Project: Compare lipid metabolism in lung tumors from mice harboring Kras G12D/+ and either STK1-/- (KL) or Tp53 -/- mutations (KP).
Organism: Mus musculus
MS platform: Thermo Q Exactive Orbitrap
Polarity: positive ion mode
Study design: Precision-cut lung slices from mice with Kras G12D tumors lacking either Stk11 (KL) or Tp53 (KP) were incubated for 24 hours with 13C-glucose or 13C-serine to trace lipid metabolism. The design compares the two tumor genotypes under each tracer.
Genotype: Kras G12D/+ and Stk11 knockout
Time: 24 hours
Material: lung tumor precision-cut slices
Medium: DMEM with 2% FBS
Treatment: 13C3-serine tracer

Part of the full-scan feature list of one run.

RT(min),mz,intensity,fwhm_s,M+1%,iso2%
11.94,738.505,1.6e6,6,-,-
11.94,1438.026,1.6e6,5,-,-
11.94,1407.062,1.6e6,5,-,-
11.94,818.626,1.6e6,5,-,-
11.94,824.580,1.4e6,7,-,-
11.94,1489.050,9.4e5,3,-,-
11.95,754.574,5.8e6,5,51,-
11.95,800.579,3.9e6,5,41,-
11.95,1433.079,3.7e6,4,57,-
11.95,600.506,2.4e6,7,-,-
11.95,1440.129,1.9e6,4,-,-
11.95,762.504,1.7e6,6,68,-
11.95,1531.054,1.6e6,4,-,-
11.95,1456.074,1.5e6,7,-,-
11.95,1464.041,9.1e5,6,-,-
11.95,762.527,8.4e5,8,-,-
11.96,1548.094,8.0e6,12,83,-
11.96,698.511,4.5e6,5,57,-
11.96,714.541,2.1e6,7,42,-
11.96,711.515,1.5e6,6,-,-
11.96,882.601,1.3e6,3,-,-
11.96,678.507,1.3e6,9,-,-
11.96,1446.052,1.1e6,7,-,-
11.96,1640.160,1.0e6,3,-,-
11.96,792.564,7.9e5,4,-,-
11.97,1616.160,7.3e6,5,79,61
11.97,1438.122,4.9e6,4,-,-
11.97,1486.083,2.9e6,4,62,-
11.97,770.569,1.5e6,8,53,-
11.97,696.570,1.5e6,6,-,-
11.97,813.546,1.2e6,7,-,-
11.97,837.545,6.8e5,6,-,-
11.97,1554.146,7.7e6,4,76,44
11.97,1525.098,7.6e6,10,-,-
11.97,1528.129,7.3e6,6,97,-
11.97,650.512,4.2e6,5,45,-
11.97,1574.111,3.1e6,5,80,44
11.97,1449.070,2.4e6,6,-,-
11.97,859.604,2.2e6,6,-,-
11.97,730.574,2.2e6,7,-,-
